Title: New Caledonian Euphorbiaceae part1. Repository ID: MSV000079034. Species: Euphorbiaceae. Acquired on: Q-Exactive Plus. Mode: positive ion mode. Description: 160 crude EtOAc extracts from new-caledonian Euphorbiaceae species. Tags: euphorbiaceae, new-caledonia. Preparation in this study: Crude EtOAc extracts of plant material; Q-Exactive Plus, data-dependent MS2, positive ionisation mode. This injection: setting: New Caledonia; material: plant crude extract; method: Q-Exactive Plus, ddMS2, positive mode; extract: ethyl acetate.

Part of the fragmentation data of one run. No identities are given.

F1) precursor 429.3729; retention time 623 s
strong (>30%): 165.091
medium (5-30%): 57.071 69.070 71.086 81.070 85.102 95.086 149.096 163.112 164.083 177.091 191.106 205.122 219.138 311.293
weak (<5%): 97.101 109.101 121.101 166.094 175.112 187.112 415.152

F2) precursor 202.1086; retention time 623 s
strong (>30%): 161.082
medium (5-30%): 93.045 120.056 162.087 202.109
weak (<5%): 79.029 114.956 119.060 121.063 134.071 145.101 179.092

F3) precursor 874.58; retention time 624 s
strong (>30%): 533.255 534.258 535.261 593.273 594.278 595.282
medium (5-30%): 459.218 460.222 461.226 462.232 521.245 536.265 592.268 596.284
weak (<5%): 463.236 492.253 493.253 494.262 519.236 520.242 562.250 579.249

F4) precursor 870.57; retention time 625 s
strong (>30%): 533.255 592.268 593.276
medium (5-30%): 459.217 460.224 492.251 519.239 531.239 532.245
weak (<5%): 461.231 491.245 505.218 520.244 534.258 560.241 565.281 577.244 591.260

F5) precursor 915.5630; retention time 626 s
strong (>30%): 531.241 549.251 577.245 609.271
medium (5-30%): 69.070 459.215 475.213 476.221 503.240 521.249 532.242 533.252 535.234 548.242 550.254 578.249 591.261 592.265 608.264 610.277 637.266 638.265

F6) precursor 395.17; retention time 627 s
strong (>30%): 98.097 311.117
medium (5-30%): 182.154
weak (<5%): 57.070 69.070 81.070 99.100 109.101 312.119

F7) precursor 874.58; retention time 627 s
strong (>30%): 533.255 534.258 535.261 593.273 594.278 595.282
medium (5-30%): 459.217 460.221 461.226 462.233 520.242 521.247 536.264 592.268 596.284
weak (<5%): 69.070 463.239 492.252 493.255 566.293 567.291 579.251

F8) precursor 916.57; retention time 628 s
strong (>30%): 531.240 549.251 550.253 577.245 578.248 609.270 610.275
medium (5-30%): 69.071 475.212 476.220 477.225 503.246 532.243 533.258 535.235 565.245 579.263 591.261 592.266 608.263 637.266 638.269

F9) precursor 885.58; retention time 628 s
strong (>30%): 533.256 547.234 607.293
medium (5-30%): 69.070 459.219 460.225 461.232 475.204 501.230 503.240 519.244 531.243 532.246 534.262 535.264 546.229 548.238 549.250 575.231 606.285 608.272
weak (<5%): 591.255

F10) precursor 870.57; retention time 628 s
strong (>30%): 533.254 592.267 593.275
medium (5-30%): 459.217 460.223 519.238 531.239
weak (<5%): 461.232 491.244 492.252 505.219 520.243 532.246 560.242 565.282 577.245 591.259

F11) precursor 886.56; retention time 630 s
strong (>30%): 533.255 534.260 547.233 548.239 549.249 607.292 608.270
medium (5-30%): 459.218 460.223 475.209 476.220 477.227 501.227 503.248 519.242 531.239 535.241 550.254 575.228 591.258 606.284 609.273

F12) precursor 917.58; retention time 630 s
strong (>30%): 503.245 550.253 565.244 579.261
medium (5-30%): 465.229 480.250 504.248 521.253 522.255 533.245 549.249 551.258 552.274 566.247 577.244 578.248 580.267 609.263 610.273 611.274 638.261 639.275

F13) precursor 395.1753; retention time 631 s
strong (>30%): 98.097 311.117
medium (5-30%): 182.154
weak (<5%): 57.070 69.070 81.070 99.100 312.121

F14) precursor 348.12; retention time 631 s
strong (>30%): 332.091 333.099 348.123
medium (5-30%): 304.096 318.076
weak (<5%): 52.970 109.101 160.888 269.813 315.090 316.095 319.084 334.103

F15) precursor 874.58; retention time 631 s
strong (>30%): 533.255 534.259 535.262 593.273 594.278 595.282
medium (5-30%): 459.220 460.222 461.227 462.233 520.244 521.248 536.265 592.271 596.286
weak (<5%): 83.086 165.091 463.238 492.249 493.253 494.258 579.248

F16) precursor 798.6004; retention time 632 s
strong (>30%): 623.504
medium (5-30%): 165.091 245.153 331.189 357.206 358.214 537.467 624.507
weak (<5%): 57.071 81.070 189.091 203.107 341.210 343.189 359.222 383.221 428.368 538.471 609.487

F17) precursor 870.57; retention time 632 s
strong (>30%): 533.255 592.268 593.276
medium (5-30%): 459.217 460.224 519.238 531.239
weak (<5%): 461.233 491.245 492.252 505.218 520.244 532.246 534.258 560.241 565.280 577.244 591.260

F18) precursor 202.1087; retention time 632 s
strong (>30%): 161.082
medium (5-30%): 79.030 93.045 120.056 162.089 179.092 202.109
weak (<5%): 95.061 114.956 119.061 121.063 134.071 175.098

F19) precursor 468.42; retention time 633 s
strong (>30%): 69.070 81.070 84.081 95.086 107.086 109.101 468.420
medium (5-30%): 57.070 60.045 67.055 89.060 93.070 119.085 121.101 123.117 135.116 149.132 150.127 152.144 203.070 368.353 450.408

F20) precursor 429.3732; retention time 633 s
strong (>30%): 165.091
medium (5-30%): 57.071 69.070 71.086 81.070 85.102 95.086 149.096 163.112 164.083 177.091 191.106 205.122 311.295
weak (<5%): 83.086 109.102 137.096 166.094 175.112 187.112 201.128 219.138

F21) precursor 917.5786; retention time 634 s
strong (>30%): 503.244 565.245 579.260
medium (5-30%): 64.044 64.048 81.070 465.229 479.245 480.250 491.207 504.249 521.255 535.268 547.232 548.238 551.260 552.272 566.248 578.245 580.265 607.252 639.274

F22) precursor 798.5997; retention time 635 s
strong (>30%): 357.207 623.503
medium (5-30%): 165.091 331.190 358.213 359.221 537.464 624.507
weak (<5%): 57.071 81.070 95.086 189.091 203.107 217.123 311.199 343.188 428.363 609.483

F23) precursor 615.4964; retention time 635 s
strong (>30%): 64.977 81.070 89.060 105.880 268.885 471.746 539.240

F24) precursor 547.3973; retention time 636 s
strong (>30%): 547.391
medium (5-30%): 81.070 109.102 293.837 424.837

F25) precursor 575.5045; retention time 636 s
strong (>30%): 57.071 67.055 69.070 71.086 81.070 85.102 95.086 109.101
medium (5-30%): 55.055 79.055 83.086 91.055 93.070 97.101 99.080 107.086 119.086 121.101 123.117 147.116 161.132
weak (<5%): 173.979

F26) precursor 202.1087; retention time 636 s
strong (>30%): 161.082
medium (5-30%): 79.030 93.045 120.056 179.093 202.109
weak (<5%): 68.050 95.061 119.060 121.064 134.071 162.086 175.098

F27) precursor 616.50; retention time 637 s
strong (>30%): 81.070 95.086 199.013 311.845

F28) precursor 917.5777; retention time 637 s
strong (>30%): 503.245 521.255 565.245 579.260
medium (5-30%): 465.228 477.264 479.245 480.250 491.207 502.234 504.247 520.244 535.272 547.234 548.237 552.273 566.247 580.265 606.248 607.251 639.277
weak (<5%): 553.275

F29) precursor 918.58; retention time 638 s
strong (>30%): 503.244 504.247 521.256 547.233 565.244 566.248 579.261 580.263
medium (5-30%): 465.230 477.263 479.245 480.253 491.207 520.244 522.260 531.239 548.236 552.272 553.275 581.266 606.244 607.255

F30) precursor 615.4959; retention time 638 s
strong (>30%): 67.943 89.060 143.058 158.815 292.260 358.652 552.537

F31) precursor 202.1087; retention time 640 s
strong (>30%): 161.082
medium (5-30%): 79.029 93.045 120.056 162.087 179.093 202.109
weak (<5%): 68.050 95.061 114.956 119.060 121.064 134.071 145.101 175.098

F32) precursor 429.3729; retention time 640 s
strong (>30%): 165.091
medium (5-30%): 57.071 69.070 71.086 81.071 85.102 95.086 149.096 163.111 164.083 175.112 177.091 191.107 205.122 311.294
weak (<5%): 83.086 107.086 109.101 159.117 166.095 189.128 219.139

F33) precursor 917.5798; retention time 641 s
strong (>30%): 503.244 565.245 579.261
medium (5-30%): 465.230 477.261 479.242 480.255 491.208 504.247 520.245 521.255 535.268 547.235 548.239 552.272 566.252 580.265 606.245 607.255
weak (<5%): 95.086 501.228 639.282

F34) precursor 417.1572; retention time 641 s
strong (>30%): 417.157
medium (5-30%): 98.097 151.075 182.154
weak (<5%): 52.932 53.027 107.086 125.158 150.067 159.993 191.107 193.194 227.156 235.018 264.888 337.737 346.785 368.352

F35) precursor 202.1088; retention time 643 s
strong (>30%): 161.082
medium (5-30%): 79.029 120.056 121.064 179.093 202.108
weak (<5%): 68.050 93.045 119.060 134.071 145.101 162.088

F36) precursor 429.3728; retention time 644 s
strong (>30%): 165.091
medium (5-30%): 57.071 64.098 69.070 71.086 81.070 85.101 95.086 109.101 149.096 163.111 164.083 177.091 191.107 205.122 311.294
weak (<5%): 83.086 121.102 175.112 201.126 219.138 233.153

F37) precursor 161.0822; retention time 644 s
strong (>30%): 120.056 121.064 161.082
medium (5-30%): 54.034 68.050 79.030 80.037 93.045 95.061 96.045 105.070 119.061 134.071 138.066
weak (<5%): 67.030 81.045 107.061 108.056 119.086 133.064 133.101 159.066

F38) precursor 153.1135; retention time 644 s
strong (>30%): 112.087 136.087 153.113
medium (5-30%): 59.061 68.050 70.066 71.061 85.076 95.061 97.076 109.076 110.072 111.080 111.092 135.092
weak (<5%): 56.050 58.066 83.061 94.066 111.068 122.071 126.103

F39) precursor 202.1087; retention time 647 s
strong (>30%): 161.082
medium (5-30%): 93.045 120.056 134.071 202.109
weak (<5%): 79.029 114.956 119.060 121.064 145.101 162.087 175.098 179.093

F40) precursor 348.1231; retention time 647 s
strong (>30%): 332.091 333.099 348.123
medium (5-30%): 304.096 318.076
weak (<5%): 50.984 91.055 126.959 305.097 316.095 317.099 326.289 334.104

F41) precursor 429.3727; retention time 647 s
strong (>30%): 165.091
medium (5-30%): 57.071 71.086 81.070 85.102 95.086 149.096 163.112 164.083 175.112 177.091 191.106 205.123 311.293
weak (<5%): 66.007 69.070 83.086 109.101 123.117 159.116 166.094 201.128

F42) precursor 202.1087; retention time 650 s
strong (>30%): 161.082
medium (5-30%): 120.056 202.109
weak (<5%): 68.050 79.029 93.045 95.061 114.956 119.060 121.063 132.967 134.071 162.089 175.098 179.093

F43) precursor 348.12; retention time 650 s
strong (>30%): 332.091 333.099 348.123
medium (5-30%): 304.097 318.076
weak (<5%): 79.934 133.101 205.078 243.264 254.722 256.881 290.081 294.064 305.101 315.091 316.096 334.102

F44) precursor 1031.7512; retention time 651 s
strong (>30%): 1031.753
medium (5-30%): 147.042 303.230 362.242 375.250 570.388 707.457 1013.740
weak (<5%): 122.885 205.120 206.127 219.136 233.152 319.225 389.268 403.281 417.298 459.350 571.398 812.798 1003.751 1014.751

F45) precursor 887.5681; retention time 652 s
strong (>30%): 64.046 459.217 473.234 515.245 531.239 533.256 575.266 593.276 827.546 828.550 887.566
medium (5-30%): 460.222 487.252 503.245 534.258 547.267 549.245 559.232 592.267 594.281 609.272 809.541

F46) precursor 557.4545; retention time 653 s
strong (>30%): 557.452
medium (5-30%): 89.060 107.972 236.054 444.530
weak (<5%): 131.895

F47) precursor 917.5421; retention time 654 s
strong (>30%): 517.223 535.233 551.229 552.236 561.213 579.224
medium (5-30%): 479.202 480.213 491.241 507.240 508.245 518.228 524.238 536.238 537.210 553.239 562.216 593.243 595.249 611.246 620.222 621.232

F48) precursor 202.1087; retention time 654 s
strong (>30%): 161.082
medium (5-30%): 79.029 93.045 120.056 179.093 202.108
weak (<5%): 95.061 114.956 119.061 121.063 134.071 162.086 175.097

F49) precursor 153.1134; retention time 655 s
strong (>30%): 95.061 112.087 136.087 153.113
medium (5-30%): 59.061 68.050 70.066 71.061 83.061 85.076 97.076 109.076 110.071 111.080 111.092 122.071 135.091
weak (<5%): 58.066 69.045 82.065 113.095 126.102

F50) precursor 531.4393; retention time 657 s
strong (>30%): 217.202 245.741 249.255 260.018 282.763 366.399

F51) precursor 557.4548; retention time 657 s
strong (>30%): 557.454
medium (5-30%): 65.930 81.070 89.060 90.088 126.867 326.065 338.810 419.867 488.531

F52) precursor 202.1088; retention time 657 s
strong (>30%): 161.082
medium (5-30%): 79.030 93.045 120.056 179.092 202.109
weak (<5%): 68.050 95.061 114.956 119.061 121.063 134.071 162.086 175.097

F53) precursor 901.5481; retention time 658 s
strong (>30%): 545.218 573.213
medium (5-30%): 69.070 499.212 517.224 518.230 529.223 535.232 546.222 555.201 563.226 605.239
weak (<5%): 83.086 471.217 473.194 501.226 516.214 527.207 530.223 561.210 574.213 577.242

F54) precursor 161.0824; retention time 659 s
strong (>30%): 120.056 121.064 161.082
medium (5-30%): 67.030 68.050 79.030 80.037 93.045 95.061 96.045 105.070 107.061 119.086 134.071 138.066
weak (<5%): 54.035 66.034 119.061 133.063 135.067 144.055 159.067

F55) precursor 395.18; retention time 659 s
strong (>30%): 98.097 311.117
medium (5-30%): 182.154
weak (<5%): 57.070 81.070 83.086 95.086 99.100 109.102 119.086 147.116 159.117 312.118

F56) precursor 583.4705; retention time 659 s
strong (>30%): 583.468
medium (5-30%): 65.965 95.086 126.859 196.888 309.850 337.253 374.304 528.565

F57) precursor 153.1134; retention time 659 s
strong (>30%): 95.061 111.092 112.087 136.087 153.113
medium (5-30%): 68.050 70.066 71.061 85.076 109.076 110.072 111.080 126.102 135.091
weak (<5%): 58.066 59.061 83.050 83.061 94.065 97.076 111.044 122.071
